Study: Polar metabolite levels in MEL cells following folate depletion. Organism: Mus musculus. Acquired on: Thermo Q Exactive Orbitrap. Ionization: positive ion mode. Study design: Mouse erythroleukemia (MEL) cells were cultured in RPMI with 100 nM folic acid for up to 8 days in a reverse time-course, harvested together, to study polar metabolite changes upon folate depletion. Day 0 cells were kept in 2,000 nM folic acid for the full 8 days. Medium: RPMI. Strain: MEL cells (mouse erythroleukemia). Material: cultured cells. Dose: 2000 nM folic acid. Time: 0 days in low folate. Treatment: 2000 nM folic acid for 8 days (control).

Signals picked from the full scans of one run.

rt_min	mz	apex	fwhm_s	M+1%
7.75	680.478	6.3e4	46	-
7.79	364.117	2.8e5	14	18
7.79	149.013	1.8e5	48	-
7.79	105.954	1.0e5	46	-
7.79	331.161	1.0e5	16	-
7.83	116.075	1.8e5	9	-
7.83	217.154	1.5e5	18	-
7.83	145.985	1.3e5	48	-
7.83	170.081	6.6e4	21	-
7.83	121.966	6.2e4	14	-
7.87	235.128	2.1e5	21	-
7.87	138.055	1.8e5	32	-
7.87	142.086	8.4e4	28	-
7.87	158.117	8.1e4	48	-
7.87	358.295	7.8e4	18	-
7.87	193.002	7.6e4	48	-
7.87	136.021	7.4e4	53	-
7.87	162.105	7.2e4	12	-
7.87	457.190	6.8e4	30	-
7.89	435.208	6.4e4	28	-
7.91	244.079	2.9e5	39	-
7.91	708.511	1.9e5	62	-
7.91	200.164	1.9e5	71	-
7.91	170.096	1.7e5	78	-
7.91	369.213	1.5e5	25	-
7.91	148.097	1.5e5	71	-
7.91	261.144	1.4e5	20	-
7.91	277.199	1.2e5	64	-
7.91	155.106	9.6e4	55	-
7.91	359.203	8.7e4	18	-
7.91	143.039	8.3e4	51	-
7.91	260.053	8.0e4	38	-
7.91	316.284	8.0e4	60	-
7.91	146.117	7.9e4	14	-
7.91	152.057	6.7e4	28	-
7.91	180.102	6.3e4	51	-
7.95	405.569	2.1e5	14	29
7.95	417.209	1.8e5	12	17
7.95	464.373	7.2e4	60	-
7.98	186.076	4.1e5	44	-
7.98	224.058	3.2e5	23	-
7.98	218.113	1.7e5	18	-
7.98	404.129	1.2e5	24	8
7.98	257.026	1.2e5	17	-
7.98	416.554	1.1e5	9	-
7.98	217.191	1.1e5	53	-
7.98	832.113	1.1e5	16	-
7.98	253.129	8.5e4	14	-
7.98	166.097	6.7e4	37	-
7.98	167.061	6.6e4	48	-
8.02	151.096	1.1e5	71	-
8.02	259.237	8.1e4	45	-
8.02	128.953	8.0e4	46	-
8.02	403.182	6.5e4	9	-
8.04	254.123	6.8e4	13	-
8.06	366.132	6.7e5	12	15
8.06	371.113	1.4e5	13	23
8.06	161.038	8.4e4	16	-
8.10	89.034	2.9e5	18	-
8.10	401.113	1.8e5	40	-
8.10	274.187	1.6e5	16	-
8.10	362.085	1.2e5	13	-
8.10	289.248	1.0e5	58	-
8.10	383.103	8.2e4	23	-
8.10	177.087	7.6e4	46	-
8.10	350.101	6.7e4	10	-
8.10	247.166	6.4e4	35	-
8.10	176.092	6.3e4	23	-
8.12	264.107	1.1e5	13	-
8.14	213.123	7.0e5	69	12
8.14	436.341	1.9e5	69	-
8.14	147.022	1.6e5	30	-
8.14	324.216	1.1e5	58	-
8.14	246.133	8.6e4	58	-
8.14	237.911	6.5e4	37	-
8.14	234.982	6.4e4	42	-
8.16	266.069	7.5e4	14	-
8.18	198.089	6.3e5	14	-
8.18	950.709	1.6e5	12	-
8.18	313.143	1.4e5	76	-
8.18	252.108	6.8e4	20	-
8.22	249.108	1.5e5	14	-
8.25	273.253	3.7e5	59	18
8.25	230.027	3.0e5	48	-
8.25	950.931	2.4e5	16	-
8.25	950.821	2.2e5	18	-
8.25	318.129	1.7e5	16	6
8.25	355.233	1.3e5	14	-
8.25	236.998	8.7e4	46	-
8.25	295.023	7.4e4	31	-
8.25	248.123	7.4e4	32	-
8.25	254.175	7.3e4	29	-
8.25	86.060	6.9e4	55	-
8.25	246.181	6.5e4	12	-
8.29	172.067	7.3e5	12	-
8.29	194.117	4.1e5	232	-
8.29	158.154	2.7e5	62	-
8.29	123.040	2.2e5	60	-
8.29	236.149	2.1e5	14	-
8.29	230.006	2.1e5	55	-
8.29	245.042	1.7e5	39	-
8.29	410.102	1.3e5	13	10
8.29	290.123	1.3e5	46	-
8.29	188.035	1.3e5	12	-
8.29	243.108	1.3e5	18	-
8.29	149.026	8.5e4	9	-
8.29	332.125	7.8e4	15	-
8.29	153.050	6.7e4	44	-
8.29	231.145	6.6e4	14	-
8.29	248.016	6.5e4	23	-
8.29	332.279	6.3e4	62	-
8.31	288.118	3.8e5	17	14
8.33	195.088	9.2e4	39	-
8.35	380.111	1.8e5	13	-
8.37	97.991	3.8e5	78	-
8.37	951.043	2.3e5	23	-
8.37	139.018	2.0e5	76	-
8.37	252.144	1.1e5	52	-
8.37	224.113	8.6e4	16	-
8.37	174.076	7.2e4	9	-
8.41	279.118	5.6e5	13	10
8.41	406.131	1.9e5	20	9
8.41	292.141	9.3e4	42	-
8.41	328.113	7.0e4	14	-
8.41	300.645	6.9e4	39	-
8.43	402.093	1.1e5	10	-
8.45	203.102	6.7e5	18	9
8.45	276.195	4.9e5	69	-
8.45	244.190	2.1e5	69	-
8.45	273.054	1.1e5	12	-
8.45	425.169	9.7e4	10	-
8.45	247.070	9.0e4	9	-
8.45	221.113	8.7e4	12	-
8.45	284.134	8.4e4	31	-
8.45	343.161	8.3e4	40	-
8.45	347.016	7.9e4	8	-
8.45	140.070	6.5e4	14	-
8.46	285.013	1.6e5	9	-
8.46	374.155	8.6e4	14	-
8.46	515.090	7.1e4	9	-
8.48	574.094	7.3e5	16	18
8.48	173.021	5.3e5	14	-
8.48	213.015	4.7e5	14	-
8.48	339.263	2.5e5	60	-
8.48	98.984	2.3e5	14	-
8.48	291.021	2.3e5	13	4
8.48	351.031	1.8e5	10	-
8.48	230.042	1.7e5	11	-
8.48	428.275	1.2e5	62	30
8.48	164.995	8.8e4	9	-
8.48	325.034	8.1e4	8	-
8.48	285.004	7.9e4	10	-
8.48	326.030	7.7e4	9	-
8.48	432.237	7.4e4	47	-
8.52	284.196	7.4e5	60	14
8.52	106.086	3.6e5	28	-
8.52	345.187	3.1e5	13	-
8.52	260.160	3.0e5	10	10
8.52	226.180	2.6e5	76	-
8.52	123.055	1.7e5	76	-
8.52	372.237	1.5e5	62	-
8.52	185.056	1.1e5	11	-
8.52	293.118	1.0e5	10	12
8.52	168.077	8.9e4	28	-
8.52	276.051	7.8e4	10	-
8.52	332.075	6.8e4	10	-
8.52	362.119	6.7e4	37	-
8.52	100.112	6.5e4	11	-
8.52	160.181	6.4e4	14	-
8.52	371.326	6.3e4	18	-
8.54	330.129	1.4e5	13	-
8.54	358.233	8.2e4	15	-
8.54	419.213	7.7e4	13	-
8.56	174.087	5.5e5	14	-
8.56	194.084	4.7e5	21	-
8.56	136.062	3.3e5	74	-
8.56	257.153	3.3e5	8	-
8.56	147.076	2.9e5	14	-
8.56	234.077	2.8e5	69	-
8.56	163.053	2.7e5	69	-
8.56	405.197	2.6e5	8	8
8.56	395.159	2.3e5	7	-
8.56	222.997	2.0e5	14	-
8.56	267.072	2.0e5	15	-
8.56	348.139	1.9e5	13	-
8.56	364.135	1.8e5	30	20
8.56	352.117	1.6e5	11	-
8.56	218.042	1.5e5	14	-
8.56	252.118	1.5e5	9	-
8.56	375.187	1.2e5	10	-
8.56	758.567	1.1e5	21	-
8.56	245.233	1.1e5	37	-
8.56	429.208	1.1e5	18	-
8.56	474.255	8.4e4	10	-
8.56	244.118	8.2e4	14	-
8.56	148.025	7.4e4	62	-
8.56	144.102	7.2e4	9	-
8.56	228.123	7.0e4	55	-
8.56	87.092	6.4e4	41	-
8.56	372.083	6.3e4	7	-
8.58	401.214	6.0e5	13	19
8.58	260.171	5.4e5	10	11
8.58	375.198	3.1e5	11	-
8.58	384.149	9.7e4	30	-
8.58	264.118	9.6e4	7	-
8.60	239.139	7.9e5	83	15
8.60	350.101	4.2e5	9	14
8.60	215.016	3.6e5	9	-
8.60	207.061	3.3e5	16	-
8.60	248.016	3.0e5	9	-
8.60	285.082	2.8e5	15	3
8.60	286.075	2.8e5	6	-
8.60	137.046	2.7e5	18	-
8.60	246.073	2.7e5	9	-
8.60	190.071	2.4e5	11	-
8.60	156.984	2.3e5	25	-
8.60	313.983	2.2e5	10	28
8.60	235.092	2.0e5	11	-
8.60	257.048	1.8e5	6	-
8.60	168.960	1.8e5	21	-
8.60	263.146	1.8e5	23	-
8.60	582.272	1.7e5	25	-
8.60	289.048	1.4e5	17	-
8.60	220.063	1.3e5	7	-
8.60	213.094	1.3e5	16	-
8.60	80.948	1.3e5	11	-
8.60	275.134	1.1e5	9	-
8.60	236.112	1.1e5	14	-
8.60	310.310	1.1e5	16	-
8.60	336.022	1.1e5	5	-
8.60	364.053	1.1e5	3	-
8.60	256.102	1.1e5	7	-
8.60	354.083	1.0e5	7	-
8.60	140.995	1.0e5	11	-
8.60	158.981	1.0e5	14	-
8.60	198.112	9.8e4	60	-
8.60	270.119	9.8e4	10	-
8.60	359.092	9.3e4	9	-
8.60	722.015	9.2e4	14	-
8.60	288.253	9.0e4	17	-
8.60	299.257	8.5e4	9	-
8.60	178.035	8.2e4	9	-
8.60	154.086	8.2e4	16	-
8.60	256.138	8.1e4	7	-
8.60	341.081	7.9e4	7	-
8.60	146.081	7.8e4	25	-
8.60	234.108	7.7e4	16	-
8.60	290.002	7.4e4	14	-
8.60	176.091	7.0e4	25	-
8.60	340.248	6.7e4	7	-
8.60	312.986	6.5e4	11	-
8.60	271.226	6.4e4	11	-
8.60	336.104	6.4e4	9	-
8.60	355.367	6.3e4	7	-
8.60	227.102	6.2e4	28	-
8.62	258.044	7.8e5	7	-
8.62	322.106	3.1e5	9	5
8.62	288.055	9.8e4	6	-
8.64	191.066	5.9e5	25	-
8.64	314.034	3.9e5	9	-
8.64	226.128	3.8e5	23	-
8.64	144.029	3.4e5	18	-
8.64	173.055	2.6e5	21	-
8.64	122.027	2.1e5	11	-
8.64	332.044	1.7e5	10	-
8.64	203.066	1.5e5	16	-
8.64	716.023	1.4e5	16	-
8.64	248.112	1.2e5	11	-
8.64	162.040	1.2e5	16	-
8.64	231.097	1.2e5	18	-
8.64	313.050	1.1e5	9	-
8.64	221.076	9.6e4	9	-
8.64	236.057	9.2e4	11	-
8.64	296.023	8.5e4	9	-
8.64	241.031	8.2e4	9	-
8.64	223.096	7.9e4	9	-
8.64	313.037	7.6e4	11	-
8.64	314.084	7.2e4	7	-
8.64	329.105	7.2e4	11	-
8.64	458.236	7.1e4	18	-
8.64	341.008	7.1e4	14	-
8.68	228.071	8.1e5	20	-
8.68	360.139	4.4e5	15	14
8.68	330.101	2.8e5	11	-
8.68	230.113	2.5e5	16	-
8.68	157.013	1.8e5	16	-
8.68	720.017	1.5e5	14	-
8.68	166.071	1.2e5	11	-
8.68	392.011	8.6e4	14	-
8.68	265.102	8.5e4	11	-
8.68	714.026	7.8e4	11	-
8.68	219.097	7.8e4	9	-
8.68	163.071	7.1e4	9	-
8.68	218.047	6.2e4	9	-
8.71	301.074	2.5e5	17	-
8.71	718.020	1.9e5	18	-
8.71	308.090	1.4e5	22	-
8.71	346.124	1.3e5	14	-
8.71	337.160	1.3e5	14	-
8.71	362.100	1.3e5	11	-
8.71	343.005	1.3e5	15	-
8.71	474.103	1.2e5	8	-
8.71	380.048	9.6e4	14	-
8.71	176.055	9.1e4	9	-
8.71	198.010	8.6e4	18	-
8.71	416.225	7.9e4	14	-
8.71	350.120	7.8e4	26	-
8.71	154.050	7.8e4	9	-
8.71	439.218	6.3e4	16	-
8.75	289.041	3.8e5	19	-
8.75	332.146	2.6e5	13	14
8.75	170.958	1.3e5	21	-
8.75	129.018	8.3e4	11	-
8.79	552.059	5.8e5	16	-
8.79	181.037	5.6e5	23	-
8.79	349.117	5.4e5	18	-
8.79	144.065	4.1e5	27	-
8.79	718.056	3.8e5	16	-
8.79	607.058	3.2e5	16	-
8.79	723.051	2.3e5	11	-
8.79	347.953	1.3e5	5	-
8.79	128.034	1.3e5	14	-
8.79	696.140	1.1e5	11	-
8.79	378.055	7.7e4	9	-
8.79	300.644	7.0e4	7	-
8.81	269.976	2.0e5	11	-
8.81	381.115	1.1e5	9	-
8.83	503.050	6.7e5	16	-
8.83	258.083	5.0e5	3	-
8.83	292.102	4.6e5	12	-
8.83	79.229	4.1e5	20	-
8.83	605.060	3.8e5	18	-
8.83	79.007	3.7e5	20	-
8.83	553.058	3.4e5	16	-
8.83	550.062	3.0e5	11	-
8.83	603.064	2.7e5	9	-
8.83	118.050	2.3e5	9	-
8.83	452.044	1.4e5	7	-
8.83	345.002	1.0e5	20	-
8.83	421.053	8.5e4	7	-
8.83	549.136	8.2e4	7	-
8.85	339.047	1.1e5	16	-
8.86	393.049	7.6e5	20	-
8.86	85.028	4.9e5	11	-
8.86	111.008	4.6e5	23	-
8.86	660.062	4.2e5	18	-
8.86	656.068	2.6e5	11	-
8.86	445.053	2.3e5	8	-
8.86	341.044	2.0e5	5	-
8.86	393.290	1.9e5	5	-
8.86	397.043	1.9e5	11	-
8.86	78.785	1.5e5	16	-
8.86	318.052	1.4e5	8	-
8.90	145.049	8.3e5	18	-
8.90	98.984	8.0e5	7	-
8.90	389.056	5.9e5	12	-
8.90	127.039	5.5e5	11	-
8.90	450.047	5.4e5	18	-
8.90	115.957	4.8e5	32	-
8.90	447.050	3.5e5	10	-
8.90	316.055	3.2e5	10	-
8.90	79.006	2.7e5	20	-
8.90	385.153	1.8e5	5	-
8.94	164.085	7.6e5	23	-
8.94	258.079	6.7e5	10	-
8.94	395.047	5.7e5	15	-
8.94	107.065	5.3e5	11	-
8.94	768.119	5.3e5	20	-
8.94	344.040	4.2e5	19	-
8.94	330.139	4.2e5	10	-
8.94	164.091	4.0e5	14	-
8.94	79.451	3.9e5	20	-
8.94	162.076	3.9e5	20	-
8.94	333.568	3.7e5	10	-
8.94	79.228	3.6e5	20	-
8.94	79.449	3.3e5	18	-
8.94	332.033	2.8e5	12	-
8.96	414.064	4.0e5	17	-
8.98	86.096	8.3e5	9	-
8.98	277.083	6.4e5	9	-
8.98	166.063	6.1e5	11	-
8.98	397.645	5.1e5	7	-
8.98	178.059	4.9e5	14	-
8.98	187.070	4.7e5	9	-
8.98	266.096	3.5e5	4	-
8.98	168.961	2.9e5	9	-
8.98	305.585	2.1e5	7	-
9.00	261.167	8.4e5	16	-
9.00	304.586	8.3e5	8	-
9.00	261.175	5.3e5	18	-
9.00	422.050	4.1e5	7	-
9.00	318.076	3.2e5	10	-
9.00	518.038	2.8e5	15	-
9.00	388.079	2.5e5	9	-
9.00	443.167	1.0e5	11	-
9.00	475.148	6.8e4	9	-
9.01	405.208	8.1e5	11	-
9.01	396.157	8.1e5	7	-
9.01	343.152	7.1e5	11	-
9.01	133.062	6.7e5	16	-
